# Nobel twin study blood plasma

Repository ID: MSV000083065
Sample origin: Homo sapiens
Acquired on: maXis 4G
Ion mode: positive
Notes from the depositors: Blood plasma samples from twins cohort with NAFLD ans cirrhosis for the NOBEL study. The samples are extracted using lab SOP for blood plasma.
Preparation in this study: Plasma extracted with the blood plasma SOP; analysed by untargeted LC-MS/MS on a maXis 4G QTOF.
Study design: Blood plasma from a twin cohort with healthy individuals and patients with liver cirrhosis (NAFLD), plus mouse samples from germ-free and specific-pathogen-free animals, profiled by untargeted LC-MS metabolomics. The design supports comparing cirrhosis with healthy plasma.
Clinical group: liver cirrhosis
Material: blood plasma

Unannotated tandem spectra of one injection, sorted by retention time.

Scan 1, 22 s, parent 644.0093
strong (>30%): 644.0128
medium (5-30%): 203.0512 337.9824 334.0444 180.8911 258.9449 393.8689 276.9453 439.1717 296.9102 494.9819 305.0267 327.8485 382.0502 164.9181 318.9301 518.9772 221.0298 159.0259 258.8178 324.9232 226.0392 302.8882 338.8010 397.0677 328.1194 349.8764 446.9523
weak (<5%): 212.9984 252.9928 270.9405 176.0649 204.0423 233.0449 288.9296 410.9036

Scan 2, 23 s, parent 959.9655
strong (>30%): 959.9634 922.0081
medium (5-30%): 175.1170 688.5642 203.0565 226.0410 229.9186 940.9937 957.9831 750.9702 280.0723 441.8092 629.8343 841.9006 724.8897 592.7715 114.0657 212.9763 343.9981 414.9462 598.8586 750.7630 96.9193 289.0461 410.8680 520.4545 509.8711 652.8938 162.0471 650.8935 503.4536 739.1208 743.7841 566.8044 710.8190 775.2518

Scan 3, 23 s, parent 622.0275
strong (>30%): 622.0294
medium (5-30%): 540.0046 269.9380 477.9854
weak (<5%): 246.9228 245.9367 227.9188 540.9976 125.9896 558.0186 269.9970 455.9924 371.9752 274.9305 225.9320 393.9759 440.7809 228.8989 212.9210 332.9419 177.0630 203.9668 229.9245 252.9292 413.9732 149.9450 234.9830 290.9231 331.9516 236.9950 353.9683 288.9306 419.9156 164.9650 182.8943 395.9539

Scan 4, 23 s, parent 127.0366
strong (>30%): 127.0376
medium (5-30%): 84.9577 109.0272
weak (<5%): 111.1164

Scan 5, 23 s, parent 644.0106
strong (>30%): 644.0142
medium (5-30%): 226.0418 203.0580 359.9462 375.0412 149.0165 255.9624 191.0407 148.9523 236.9657 379.0227 517.8904 481.9378 258.9875 482.9528 289.9351 386.9783 426.0095 527.1694 583.0419 576.9999 507.8097 444.8188 400.0171 516.7910 441.0256 443.9584 461.8721 515.2265 437.1230 449.0689
weak (<5%): 204.0520 482.8082 201.0831 302.2561 338.9109

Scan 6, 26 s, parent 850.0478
strong (>30%): 808.0007
medium (5-30%): 809.0018 675.9749 850.0467 810.0005 563.9593 366.9355 227.9236 203.0539 214.0028 590.6679 617.4724 245.9362 736.8502 212.9149 297.9353 378.9229 693.9830 182.9701 612.7267 723.0935
weak (<5%): 209.9509 360.9473 364.9162 494.9735 594.3258 651.7915 112.8974 338.1198 340.9241 400.8544 724.5065 154.0809 204.0592 261.9864 285.9670

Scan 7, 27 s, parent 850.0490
strong (>30%): 807.9999
medium (5-30%): 809.0162 850.0550 203.0523 810.0117 234.9825 159.0262 655.9714 236.9579 320.9112 246.9282 473.9305 543.9502 633.3745 599.7993
weak (<5%): 431.9428 527.9396 216.9498 226.9947 403.9066 699.0128 226.9139 230.9241 267.9434 563.9561 646.0009 324.8838 434.9531 807.8901 813.2279 244.9183 272.9659 300.9139 138.0461 605.8013 807.7298

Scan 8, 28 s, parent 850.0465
strong (>30%): 808.0030
medium (5-30%): 850.0486 227.9240 808.9788 471.9522 245.9404 234.9841 417.4211 203.0498 504.9934 280.0209 159.0202 675.9723 297.9236 548.6726
weak (<5%): 250.9078 167.9403 176.0660 655.9734 431.9575 699.9022 204.0548 808.2841 415.8938 299.9243 411.9421 675.3837 676.9738 248.9192 369.9800 226.0412 807.6495 359.9413 438.9362 360.9341 723.8048

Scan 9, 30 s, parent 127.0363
strong (>30%): 127.0367 84.9582

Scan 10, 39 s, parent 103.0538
strong (>30%): 103.0536
medium (5-30%): 84.9589

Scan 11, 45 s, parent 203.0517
strong (>30%): 141.9584 159.9691 136.9516 118.9412 84.9597
medium (5-30%): 160.9697 97.9689 145.0676 163.0277 173.9803 181.9747 141.0044 166.9885 158.0802 131.9709 93.0652 186.9042 100.9674 159.8721 184.9071 181.0416 167.9750 186.9257 85.0644 143.9935 179.9824 83.0190 138.9631 142.9391 148.9644 125.9868 130.9749 138.9519 144.0680 136.9873 176.9850

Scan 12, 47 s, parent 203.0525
strong (>30%): 136.9543 141.9587 159.9691 118.9420 203.0543 84.9572 179.0006 97.9682 160.9892
medium (5-30%): 113.9617 145.0588 108.9592 162.9637 123.1159 143.9962 183.9677 96.9381 128.9382 135.9701 176.9559 179.1179 88.9477 158.0110 178.9784 160.9652 198.9874 177.9762 145.0192 181.0411 142.9753 180.0026 116.0021 163.0228 143.0002 169.0853 102.9695

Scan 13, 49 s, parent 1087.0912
strong (>30%): 922.0085
medium (5-30%): 166.0859 923.0110 120.0805 677.9801 321.9270 789.9877 924.0027 247.9399 922.5566 250.9377 809.8668 453.9496 822.7853
weak (<5%): 236.9631 433.9331 678.9464 159.0279 341.9207 354.9200 131.0500 348.9670 543.9518 168.0424 637.6857 921.4128 227.9237 246.9111 370.8753 297.9239 431.9485 448.9622 166.0551 171.1003 806.6417 447.7313

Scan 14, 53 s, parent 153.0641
strong (>30%): 153.0624
medium (5-30%): 110.0532 134.9844 111.0147 106.9898 113.9630 111.9665 125.0578 135.9747
weak (<5%): 136.0398 92.9489 135.9411

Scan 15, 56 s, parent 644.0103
strong (>30%): 644.0074
medium (5-30%): 203.0249 268.9839 407.8917 204.0287 338.8818 474.8355 428.9306 162.9104 122.0910 293.1825 509.1458 425.0592 349.2245 489.9060
weak (<5%): 374.6713 467.1064

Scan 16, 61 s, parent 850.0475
strong (>30%): 808.0052
medium (5-30%): 850.0564 808.9969 563.9664 359.9471 543.9808 348.9673 635.9843 134.1017 226.9150 185.9536 438.8114 806.5021 258.9623 212.9133 439.8151 733.9483 258.9195 717.0331 355.9513
weak (<5%): 228.1246 182.9686 320.9149 676.9868 154.9984 246.8978 253.9812 299.9272 141.1722 149.9918 502.0029 640.0158 807.8886 500.0339 592.9141 675.3578

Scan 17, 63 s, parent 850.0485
strong (>30%): 807.9987
medium (5-30%): 808.9988 850.0568 809.9941 543.9598 780.9241 154.9955 227.0903 212.9117 449.9546 299.9222 339.9595 392.9309 431.8599 446.9772 563.9690
weak (<5%): 186.0205 416.8804 471.9528 473.9355 604.7091 151.0105 728.2653 228.9069 292.9183 552.0001 635.9678 442.8074 649.9094 150.9869 389.9403 713.8471 329.2521 391.9339 675.9870 681.7656

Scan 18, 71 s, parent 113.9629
strong (>30%): 113.9619
medium (5-30%): 100.9410 90.9378

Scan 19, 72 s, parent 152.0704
strong (>30%): 152.0685
medium (5-30%): 110.0592 91.0393 110.0079 131.0130 93.0340 110.9708 134.0723 133.0136 146.0313 150.0321 128.0162

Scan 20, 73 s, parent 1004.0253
strong (>30%): 943.9922
medium (5-30%): 943.9285 946.0109 945.0078 592.8671 675.0936 300.9653 943.6646
weak (<5%): 946.5229 413.9031 157.0842 751.3582 782.0510 905.8999 280.9387 785.8184 761.7431 854.9457 83.0230 1002.0009 755.7817 803.7810

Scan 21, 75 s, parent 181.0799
strong (>30%): 159.9688 141.9576
medium (5-30%): 113.9636 123.0427 139.9637 112.9535 165.0794 156.1332 164.0554 111.9700 97.9677 141.8898 156.9752 109.0999 124.0472 147.0420 177.9813 138.0663 108.9564 130.9494 95.9733 99.9455 127.9647 155.0280
weak (<5%): 162.0921

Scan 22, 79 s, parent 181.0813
strong (>30%): 159.9700 141.9582
medium (5-30%): 123.0426 113.9632 139.9608 136.0728 97.9660 96.9827 115.9770 119.0498 137.0813 90.9007 113.9813 116.9257 122.0614 120.9123 166.0614 88.9285 120.9768
weak (<5%): 141.9061 143.8639 142.0406 104.9640

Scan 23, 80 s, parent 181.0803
strong (>30%): 159.9679 141.9565
medium (5-30%): 113.9634 177.9819 165.0513 132.0820 112.9544 155.0683 163.1305 137.9954 145.0456 97.9305 106.9436 129.0983 130.9790 138.0665 109.0645 97.9686 124.0443 99.0018 123.0435 134.9310 155.1397 147.0243 159.0152
weak (<5%): 158.9756 95.9736 108.9492 153.9564 157.9770 127.8673

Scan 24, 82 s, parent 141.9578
strong (>30%): 113.9651 141.9590 129.1062 100.9295 125.0970 84.9588 115.0516
medium (5-30%): 117.0631 102.9482 123.0156 131.9776 102.0631 99.9494 90.9465 124.0751

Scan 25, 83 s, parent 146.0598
strong (>30%): 146.0579 118.0633
medium (5-30%): 119.0673 76.9985 104.0065 91.0529 125.0344 127.0774
weak (<5%): 100.9332 144.0674

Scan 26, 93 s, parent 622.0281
strong (>30%): 622.0314
medium (5-30%): 540.0002
weak (<5%): 393.9717 475.9897 229.9246 247.9352 558.0029 413.9680 391.9716 265.9436 331.9546 594.6839 496.5811 329.9557 225.9841 502.2124 220.0569 262.9989 311.9832 477.9940 182.9701 289.9569 288.9275 461.0150 367.1088 131.9530 268.9362 274.9287 285.9509 620.2825 254.9219 272.9352 578.0429 619.0009 308.9421 332.9435

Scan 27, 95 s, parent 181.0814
strong (>30%): 141.9577 159.9686 181.0785
medium (5-30%): 97.9676 135.0580 157.0049 98.0562 119.0365 129.9798 93.0685 151.0298 158.9752 147.0813 97.9068 123.0388 163.9892 139.0622 124.0459 140.9590 116.9566 121.9766 152.9521 140.0030 142.0126 160.0250 89.9378 146.9781 140.9479
weak (<5%): 113.9624 177.9913

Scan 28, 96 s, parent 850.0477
strong (>30%): 808.0034
medium (5-30%): 809.0043 850.0488 809.9983 494.2752 409.9409 806.2960 480.0114 735.1909 293.9673 333.0235 477.7997 637.8540 134.9998 228.9162 659.2781 755.0721 215.8067 322.1065 357.9478 693.9889
weak (<5%): 175.0321 389.9735 439.9288 677.5865 537.0043 573.8862 295.9249 452.9293 695.0023 695.9891 174.9977 359.9397 407.9646 299.9305 338.1758

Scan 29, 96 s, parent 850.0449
strong (>30%): 808.0029
medium (5-30%): 850.0403 809.0005 245.9365 670.5204 386.6854 360.9539 739.1130
weak (<5%): 589.1895 424.9207 543.9630 225.1147 692.6865 247.1409 248.9162 699.6149 847.7106 805.4479 254.9808 548.9126 756.9974 810.0110 227.1290 562.0062 106.0950 615.4649 666.0404 221.9512 479.3592 524.7224 621.0133 685.3124 271.1379 660.9892 696.8619 250.9094

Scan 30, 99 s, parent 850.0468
strong (>30%): 808.0045
medium (5-30%): 809.0096 471.9586 807.9305 351.0391 736.2631 698.5855 564.0558 254.9682 675.9750 678.9094 226.9979 256.0151 136.0671 452.9384 226.9144 245.9316 210.9227 256.9647 304.9208 363.9358 386.0980 806.5369 848.3667 133.0694 573.1246 310.9814 317.9361 583.9522 598.6304 591.5423 228.9128 379.8812 430.0356 633.0443 426.9115

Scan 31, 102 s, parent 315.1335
strong (>30%): 315.1351
medium (5-30%): 298.1089 252.1018 102.0905 282.1137 238.0856 216.1262 224.1082 237.0818 210.0969 191.0784 212.1033 227.1146 270.1139 184.0661 225.1046 231.9437 115.0543 255.1149 281.1072 287.1436 310.0193 147.1135 175.0798 197.0780 263.1342 167.0273 313.1276 140.0653 184.1210 250.0851 222.1245 249.0541 279.2433 182.0931 186.0889

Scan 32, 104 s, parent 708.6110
strong (>30%): 129.1050 705.0269 705.3607 309.8715 84.0797 290.1017 240.0954 499.0196 512.4092 243.1409 555.2893 232.1523 416.7156 123.0818 198.1224 127.0535 227.1019 703.3068 628.9462 236.0956 266.1492 700.3727 212.0966 239.1516 411.1076 620.8848 306.9472 381.1761 439.7354 443.2198 456.2177 496.0271 512.8016 84.0437 309.1308
medium (5-30%): 208.1049

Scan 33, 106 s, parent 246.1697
strong (>30%): 85.0271 246.1716
medium (5-30%): 187.0975 188.1056 125.9847 160.0351 241.0244 143.0050 188.0679 124.0914 124.0778 199.1803 149.0799 147.9683
weak (<5%): 177.9112 147.0654 170.9975 233.0965

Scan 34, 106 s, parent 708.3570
strong (>30%): 708.3531
medium (5-30%): 705.0269 705.3592 442.2253 585.3124 648.8346 297.0680 202.1161 231.1140 183.1440 84.0626 155.1183 381.1042 476.9207 640.8431 648.0991 222.1214 480.2513 557.4408 691.2559 240.1378 258.1051 259.0663 669.2201 274.1556 139.0824 141.0663 143.0248 168.0978 254.1454 341.0179 185.0920 689.3644 84.0493 156.9786 238.8705

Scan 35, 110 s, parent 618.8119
strong (>30%): 540.0024 392.7255 229.9232 243.9377 477.9873 350.1786 265.9460 558.0054 242.1201 248.9801 227.9255 476.0170 532.6193 247.9305 129.1041 393.7397 615.8442 287.9469 393.9697 230.1110 237.0945 246.9204 295.1723 524.0997 585.8287 616.3257
medium (5-30%): 277.0469 349.9663 475.9926 195.0941 424.2139 159.0880 254.9219 374.1169 182.9987 348.8461

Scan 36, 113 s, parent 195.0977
strong (>30%): 195.0945
medium (5-30%): 135.0434 179.1440 107.0515 82.0279 113.9598 170.9134 168.0587 155.0333 97.9881 86.0964 110.9729 138.0647 172.9979 106.9933
weak (<5%): 131.9292

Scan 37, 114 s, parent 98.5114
strong (>30%): 87.0029 96.0091 77.9971
medium (5-30%): 96.0314

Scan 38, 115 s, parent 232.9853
strong (>30%): 232.9875
medium (5-30%): 175.0146 199.0763 192.9843 157.0881 164.0059 171.9482 125.9836 153.0221 87.0801 145.0152 137.9629
weak (<5%): 155.0034

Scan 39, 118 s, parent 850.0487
strong (>30%): 807.9953 232.9888 850.0524
medium (5-30%): 809.0063 175.9865 189.9413 384.1986 298.9555 241.0800 635.9739 138.0557 785.7114 817.1612 412.1186 684.2972 828.9097 233.9973 350.1509 676.3577 442.9846 628.8670 521.9556 666.1191 173.9902 543.9658
weak (<5%): 494.9001 556.2672 650.8196 756.4239 786.0707 355.1019 256.9405 346.9711 428.9325 583.9813 622.0320

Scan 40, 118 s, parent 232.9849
strong (>30%): 232.9853
medium (5-30%): 162.9793 174.9682 200.9859 99.0437 135.0807 84.9599 205.9856 151.0779 173.0939 212.9166 153.0324 204.0501 142.0147
weak (<5%): 130.9626
